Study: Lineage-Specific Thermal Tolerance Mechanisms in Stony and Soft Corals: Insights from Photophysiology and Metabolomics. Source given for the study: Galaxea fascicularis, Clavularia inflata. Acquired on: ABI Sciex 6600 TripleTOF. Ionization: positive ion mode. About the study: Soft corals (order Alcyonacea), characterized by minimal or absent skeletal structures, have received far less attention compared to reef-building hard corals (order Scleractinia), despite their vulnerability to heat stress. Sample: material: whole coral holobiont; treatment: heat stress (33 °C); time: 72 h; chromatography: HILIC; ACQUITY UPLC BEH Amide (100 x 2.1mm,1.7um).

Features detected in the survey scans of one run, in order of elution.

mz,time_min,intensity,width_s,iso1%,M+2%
690.435,3.70,1.7e6,4,36,-
96.045,3.70,1.2e6,53,-,-
218.118,3.70,1.1e6,4,-,-
291.039,3.70,8.4e5,4,-,-
160.037,3.71,3.6e6,4,-,-
94.065,3.71,2.5e6,4,-,-
116.047,3.71,1.3e6,3,-,-
383.145,3.71,1.2e6,8,-,-
196.108,3.71,1.1e6,4,-,-
170.118,3.71,1.1e6,4,-,-
397.343,3.72,5.9e6,3,26,-
497.344,3.72,3.0e6,3,51,17
437.335,3.72,1.8e6,3,-,-
291.070,3.72,1.7e6,8,-,-
158.129,3.72,1.6e6,10,-,-
379.332,3.72,1.4e6,3,-,-
209.092,3.72,1.3e6,3,-,-
398.327,3.72,1.1e6,3,-,-
167.055,3.72,8.3e5,36,-,-
119.061,3.72,8.1e5,42,-,-
190.123,3.73,2.2e6,3,-,-
207.149,3.73,1.8e6,3,-,-
201.160,3.73,1.0e6,4,-,-
413.338,3.74,1.1e6,3,-,-
401.337,3.75,1.1e7,3,25,-
337.095,3.75,6.0e6,5,15,-
190.108,3.75,4.2e6,4,-,-
158.092,3.75,2.0e6,4,-,-
676.419,3.75,1.1e6,4,42,-
383.327,3.75,8.9e5,3,-,-
121.065,3.76,8.5e6,3,-,-
694.466,3.76,6.7e6,4,39,9
137.046,3.76,3.3e6,11,-,-
247.167,3.76,2.1e6,38,-,-
451.175,3.76,1.7e6,3,-,-
138.091,3.76,1.0e6,3,-,-
678.434,3.78,1.2e6,5,39,-
162.112,3.79,4.9e6,3,-,-
162.058,3.79,2.9e6,3,-,-
402.285,3.79,2.1e6,3,-,-
152.057,3.80,6.1e6,5,-,-
174.039,3.80,1.6e6,3,-,-
250.166,3.81,1.7e6,3,-,-
304.132,3.81,1.4e6,5,-,-
182.115,3.81,9.9e5,3,-,-
859.414,3.81,9.2e5,5,50,-
100.112,3.82,4.5e6,7,-,-
138.066,3.82,1.2e6,57,-,-
204.102,3.82,9.8e5,3,-,-
397.161,3.82,9.5e5,12,-,-
688.408,3.82,9.3e5,4,-,-
299.200,3.83,1.6e6,7,-,-
680.450,3.83,1.5e6,4,37,-
433.182,3.83,1.4e6,21,-,-
400.269,3.83,1.3e6,3,-,-
168.077,3.83,1.2e6,5,-,-
447.197,3.83,1.0e6,9,-,-
650.404,3.84,2.8e6,4,46,-
407.715,3.84,1.7e6,4,68,-
406.716,3.84,1.4e6,3,59,-
184.064,3.85,9.1e6,6,8,-
366.194,3.86,6.7e6,3,-,-
103.039,3.86,3.7e6,4,-,-
188.128,3.86,3.6e6,3,-,-
113.060,3.86,3.4e6,4,-,-
256.103,3.86,3.0e6,4,-,-
304.175,3.86,2.2e6,3,-,-
99.044,3.86,2.0e6,4,-,-
71.013,3.86,1.8e6,5,-,-
114.092,3.86,1.1e6,7,-,-
98.097,3.86,9.7e5,3,-,-
258.100,3.86,8.7e5,3,-,-
175.110,3.87,3.5e6,5,-,-
212.068,3.87,3.5e6,4,-,-
265.155,3.87,3.0e6,5,24,-
272.080,3.87,2.5e6,3,-,-
796.621,3.87,1.3e6,7,56,-
127.063,3.87,1.3e6,3,-,-
232.165,3.87,1.3e6,5,-,-
758.569,3.87,1.3e6,6,-,-
297.129,3.87,1.2e6,3,-,-
274.113,3.87,8.5e5,3,-,-
760.584,3.87,8.2e5,6,-,-
369.200,3.87,8.0e5,3,-,-
337.321,3.89,2.8e6,9,27,-
206.102,3.90,3.7e6,5,-,-
154.053,3.90,3.4e6,4,-,-
652.419,3.90,3.4e6,5,32,-
252.232,3.90,3.0e6,9,19,-
298.274,3.90,1.1e6,11,-,-
800.603,3.91,1.6e6,7,43,-
722.461,3.91,1.4e6,5,44,-
518.169,3.91,1.0e6,5,-,-
100.112,3.92,4.7e6,10,-,-
636.387,3.92,2.5e6,4,42,-
624.388,3.92,2.2e6,4,35,-
74.096,3.92,2.1e6,5,-,-
295.122,3.92,2.0e6,3,-,-
444.259,3.92,1.3e6,3,-,-
172.097,3.92,1.3e6,5,-,-
227.066,3.92,1.1e6,7,-,-
226.144,3.93,6.4e6,7,14,-
132.066,3.93,1.2e6,40,-,-
176.074,3.93,1.1e6,3,-,-
259.092,3.93,9.4e5,8,-,-
638.403,3.94,7.3e6,4,38,10
512.335,3.94,1.7e6,5,27,-
743.404,3.94,1.5e6,5,40,-
140.082,3.94,9.4e5,25,-,-
158.118,3.95,1.1e7,4,7,-
177.066,3.96,2.5e6,25,-,-
197.214,3.97,1.0e6,7,-,-
251.179,3.97,1.0e6,15,-,-
624.424,3.97,1.0e6,3,-,-
596.356,3.99,9.4e6,3,30,-
412.209,3.99,1.4e6,8,-,-
498.342,3.99,1.0e6,8,-,-
190.051,4.00,4.1e6,4,-,-
387.123,4.00,4.0e6,3,-,-
321.097,4.00,2.4e6,5,-,-
380.364,4.00,2.1e6,15,-,-
298.080,4.00,2.0e6,5,-,-
365.141,4.00,2.0e6,3,-,-
206.025,4.00,1.7e6,4,-,-
280.070,4.00,1.6e6,5,-,-
173.128,4.00,1.2e6,8,-,-
337.074,4.00,1.2e6,4,-,-
257.128,4.00,1.0e6,3,-,-
463.328,4.00,9.9e5,7,-,-
614.206,4.01,1.1e7,3,-,-
256.133,4.01,8.4e6,3,-,-
180.063,4.01,3.6e6,6,-,-
433.108,4.01,3.0e6,3,-,-
355.153,4.01,2.4e6,3,-,-
242.117,4.01,2.3e6,3,-,-
377.135,4.01,1.9e6,3,-,-
296.048,4.01,1.8e6,5,-,-
328.212,4.01,1.4e6,3,-,-
436.215,4.01,1.3e6,7,-,-
217.129,4.02,4.6e6,3,-,-
216.134,4.02,8.2e5,7,-,-
209.092,4.02,8.0e5,3,-,-
98.975,4.03,1.1e7,11,-,-
124.087,4.03,4.6e6,17,-,-
150.077,4.03,3.5e6,11,-,-
176.092,4.04,5.0e6,9,8,-
160.097,4.04,1.8e6,5,-,-
325.187,4.04,8.1e5,3,-,-
100.076,4.05,3.0e6,11,-,-
433.270,4.05,1.2e6,10,-,-
274.140,4.05,9.3e5,5,-,-
368.364,4.06,2.7e6,7,24,-
665.267,4.06,2.2e6,28,-,-
480.332,4.06,1.6e6,3,-,-
216.098,4.07,3.6e6,10,-,-
170.140,4.07,1.5e6,3,-,-
192.102,4.07,1.0e6,5,-,-
317.171,4.07,9.9e5,3,-,-
162.055,4.07,8.8e5,27,-,-
279.134,4.08,2.1e6,4,-,-
679.282,4.08,1.6e6,32,-,-
249.090,4.10,1.7e6,4,-,-
112.076,4.10,1.2e6,7,-,-
237.079,4.10,1.2e6,7,-,-
244.093,4.10,8.9e5,8,-,-
98.975,4.11,1.2e7,5,-,-
112.051,4.12,4.7e6,11,-,-
114.091,4.12,1.2e6,15,-,-
190.119,4.13,3.1e6,3,-,-
138.103,4.13,1.5e6,23,-,-
181.097,4.14,6.7e6,4,8,-
126.078,4.14,6.4e6,23,-,-
489.179,4.14,2.3e6,5,27,-
227.139,4.14,1.3e6,13,-,-
83.060,4.15,7.6e6,18,-,-
111.067,4.15,3.7e6,32,-,-
88.087,4.15,8.9e5,4,-,-
98.097,4.17,4.6e6,4,-,-
196.094,4.17,2.5e6,5,-,-
175.110,4.17,9.5e5,3,-,-
176.103,4.18,1.2e7,3,6,-
274.274,4.19,9.5e5,32,-,-
215.103,4.21,4.0e6,7,11,10
112.062,4.21,3.1e6,30,-,-
147.067,4.21,8.3e5,29,-,-
98.975,4.22,1.3e7,7,-,-
259.202,4.22,3.4e6,3,-,-
244.154,4.22,1.4e6,4,-,-
176.128,4.23,2.1e6,4,-,-
226.144,4.24,2.0e6,5,-,-
181.061,4.24,1.1e6,9,-,-
167.055,4.24,1.0e6,27,-,-
83.060,4.25,7.9e6,5,-,-
234.149,4.25,6.5e6,4,15,-
266.036,4.25,3.6e6,25,26,-
242.036,4.25,2.4e6,23,-,-
256.965,4.25,2.3e6,17,-,-
398.977,4.25,1.6e6,16,23,-
283.001,4.25,8.9e5,15,-,-
75.055,4.25,8.1e5,18,-,-
282.014,4.26,1.1e7,24,17,13
98.071,4.26,5.8e6,24,-,-
284.046,4.26,5.2e6,27,29,28
307.062,4.26,4.9e6,27,33,26
122.071,4.26,4.7e6,46,-,-
323.040,4.26,3.0e6,21,-,-
300.024,4.26,2.5e6,19,-,-
240.987,4.26,1.5e6,19,-,-
274.975,4.26,1.3e6,18,-,-
338.968,4.26,1.2e6,15,-,-
382.999,4.26,1.2e6,16,33,-
203.103,4.26,1.2e6,17,-,-
424.025,4.26,1.1e6,17,40,-
156.102,4.26,1.1e6,9,-,-
224.025,4.26,1.0e6,19,-,-
85.029,4.28,8.9e6,3,-,-
173.081,4.28,4.1e6,4,-,-
131.129,4.28,1.7e6,30,-,-
198.053,4.29,3.3e6,4,-,-
341.168,4.29,1.7e6,3,-,-
171.087,4.29,1.3e6,3,-,-
182.079,4.31,8.4e6,4,8,-
319.186,4.31,4.8e6,3,-,-
396.358,4.31,3.4e6,7,29,-
108.056,4.31,3.2e6,36,-,-
82.065,4.31,2.3e6,5,-,-
230.114,4.31,1.4e6,3,-,-
274.103,4.31,8.8e5,5,-,-
254.161,4.32,4.0e6,3,-,-
161.094,4.32,2.6e6,3,-,-
204.079,4.32,2.3e6,4,-,-
114.103,4.32,1.6e6,4,-,-
214.144,4.32,9.9e5,4,-,-
83.073,4.32,9.2e5,4,-,-
218.150,4.32,9.2e5,4,-,-
99.092,4.32,8.4e5,11,-,-
74.096,4.33,8.3e6,3,-,-
118.086,4.33,5.4e6,11,-,-
759.398,4.34,2.4e6,5,53,-
73.076,4.34,1.5e6,29,-,-
120.102,4.34,1.0e6,3,-,-
170.129,4.34,1.0e6,4,-,-
168.069,4.35,5.4e6,5,-,-
398.374,4.35,9.5e5,11,-,-
112.112,4.36,1.6e6,3,-,-
123.047,4.36,1.0e6,3,-,-
315.195,4.37,5.0e6,32,27,-
562.374,4.37,2.9e6,3,35,-
299.201,4.37,2.3e6,3,-,-
796.622,4.37,2.0e6,5,-,-
279.174,4.37,1.2e6,34,-,-
540.219,4.37,8.6e5,37,-,-
666.270,4.37,8.1e5,33,-,-
159.115,4.38,7.4e6,5,-,-
196.073,4.38,4.2e6,4,-,-
102.055,4.38,2.5e6,5,-,-
143.038,4.38,1.7e6,24,-,-
72.044,4.38,9.6e5,5,-,-
240.108,4.39,5.7e6,4,16,11
256.086,4.39,4.3e6,4,9,-
140.107,4.39,2.3e6,5,-,-
337.210,4.39,2.2e6,3,-,-
222.055,4.39,1.7e6,15,-,-
281.135,4.39,1.6e6,3,-,-
216.171,4.39,1.5e6,4,-,-
258.119,4.39,1.0e6,4,-,-
171.067,4.39,9.6e5,105,-,-
398.097,4.39,8.8e5,3,-,-
112.087,4.40,5.8e6,3,-,-
94.065,4.42,4.9e6,5,-,-
206.077,4.42,2.1e6,40,-,-
120.081,4.42,1.2e6,11,-,-
95.049,4.42,9.7e5,5,-,-
531.262,4.42,9.0e5,3,-,-
126.022,4.43,4.8e6,58,-,-
70.065,4.43,3.3e6,5,-,-
137.063,4.43,2.1e6,3,-,-
364.016,4.43,9.3e5,23,-,-
199.039,4.44,1.3e6,25,-,-
79.021,4.44,1.3e6,3,-,-
126.077,4.45,5.2e6,8,-,-
162.112,4.45,4.8e6,3,-,-
84.056,4.45,2.9e6,10,-,-
112.062,4.45,2.6e6,6,-,-
203.103,4.45,9.2e5,5,-,-
83.060,4.46,6.4e6,6,-,-
111.067,4.46,3.0e6,27,-,-
162.076,4.46,2.6e6,5,-,-
104.053,4.47,1.3e6,3,-,-
478.174,4.47,1.2e6,3,-,-
141.066,4.48,1.1e7,3,-,-
97.991,4.48,2.8e6,15,-,-
195.124,4.48,1.8e6,3,-,-
119.090,4.48,1.8e6,3,-,-
115.087,4.48,1.8e6,7,-,-
230.150,4.48,1.4e6,5,-,-
101.008,4.48,1.0e6,10,-,-
82.998,4.49,1.1e6,13,-,-
84.081,4.50,5.7e6,3,7,-
273.192,4.50,3.9e6,4,12,-
275.196,4.52,1.1e7,3,13,-
145.099,4.52,6.5e6,5,-,-
301.212,4.52,3.3e6,4,19,-
202.155,4.52,2.4e6,4,-,-
325.152,4.52,1.1e6,3,-,-
184.056,4.52,1.1e6,5,-,-
272.208,4.52,9.8e5,3,-,-
249.181,4.52,9.3e5,3,-,-
400.059,4.52,9.3e5,5,-,-
323.194,4.52,8.5e5,3,-,-
226.092,4.53,1.2e7,4,14,10
182.058,4.53,1.2e7,4,-,-
242.070,4.53,1.1e7,5,9,-
140.068,4.53,6.2e6,4,-,-
200.077,4.53,4.8e6,4,10,19
267.119,4.53,2.9e6,4,20,-
384.082,4.53,2.5e6,4,18,-
244.103,4.53,2.1e6,5,23,-
257.147,4.53,1.5e6,3,-,-
185.059,4.53,1.5e6,27,-,-
368.104,4.53,1.4e6,4,-,-
274.223,4.53,1.4e6,3,-,-
369.187,4.53,1.4e6,3,-,-
167.055,4.53,1.4e6,28,-,-
239.019,4.53,1.3e6,41,-,-
358.066,4.53,9.4e5,3,-,-
224.042,4.53,8.3e5,38,-,-
155.982,4.53,8.3e5,32,-,-
214.954,4.53,8.1e5,28,-,-
216.054,4.54,4.2e6,3,11,-
77.042,4.54,3.3e6,4,-,-
235.165,4.54,3.3e6,3,-,-
182.032,4.54,3.1e6,30,-,-
156.042,4.54,1.2e6,4,-,-
324.042,4.54,1.1e6,17,-,-
119.084,4.54,1.1e6,5,-,-
241.103,4.54,9.1e5,3,-,-
277.008,4.54,8.1e5,14,-,-
183.061,4.55,9.8e6,25,-,-
258.014,4.55,2.3e6,27,-,-
274.975,4.55,1.8e6,21,-,-
255.980,4.55,1.4e6,26,-,-
116.107,4.55,9.5e5,5,-,-
216.987,4.55,8.4e5,23,-,-
130.086,4.56,1.2e7,3,7,-
197.992,4.56,3.5e6,30,-,-
223.041,4.56,3.1e6,30,-,-
262.038,4.56,3.0e6,5,-,-
240.987,4.56,2.1e6,21,-,-
424.025,4.56,2.0e6,17,41,36
340.988,4.56,1.8e6,22,-,-
267.037,4.56,1.3e6,14,-,-
414.954,4.56,1.2e6,11,-,-
182.066,4.56,1.1e6,24,-,-
465.001,4.56,8.2e5,17,-,-
166.051,4.57,1.0e7,64,-,-
284.046,4.57,7.2e6,19,-,-
307.062,4.57,6.0e6,18,32,30
146.081,4.57,4.6e6,4,-,-
323.040,4.57,4.0e6,21,-,-
256.964,4.57,3.9e6,20,12,-
300.024,4.57,3.8e6,21,20,-
242.036,4.57,3.7e6,22,-,-
398.977,4.57,2.9e6,17,21,18
440.003,4.57,2.6e6,17,-,-
285.048,4.57,2.4e6,17,-,-
284.011,4.57,2.3e6,17,14,-
116.986,4.57,1.9e6,49,-,-
176.092,4.57,1.6e6,5,-,-
267.049,4.57,1.5e6,21,-,-
101.008,4.57,1.3e6,18,-,-
185.021,4.57,1.1e6,29,-,-
139.018,4.57,1.0e6,29,-,-
216.003,4.57,9.1e5,27,-,-
340.004,4.57,8.1e5,21,-,-
297.991,4.58,6.5e6,21,-,-
322.990,4.58,3.1e6,27,-,-
258.998,4.58,2.1e6,19,28,23
266.053,4.58,1.6e6,19,-,-
184.045,4.58,1.4e6,25,-,-
298.978,4.58,1.3e6,26,-,-
244.033,4.58,1.2e6,20,-,-
348.039,4.58,9.9e5,7,-,-
240.003,4.59,5.8e6,24,14,-
266.036,4.59,4.5e6,19,-,-
286.044,4.59,2.2e6,9,-,-
123.040,4.59,1.7e6,28,-,-
283.000,4.59,1.4e6,11,-,-
268.033,4.59,1.4e6,17,-,-
82.998,4.59,1.1e6,9,-,-
307.012,4.59,1.0e6,11,-,-
265.052,4.60,4.6e6,23,-,-
160.045,4.60,3.7e6,58,-,-
382.999,4.60,2.3e6,13,35,32
180.978,4.60,2.3e6,29,-,-
356.966,4.60,1.2e6,13,-,-
224.025,4.60,1.2e6,19,26,-
401.009,4.60,8.9e5,13,39,43
143.036,4.62,5.2e6,28,-,-
283.015,4.62,2.5e6,22,-,-
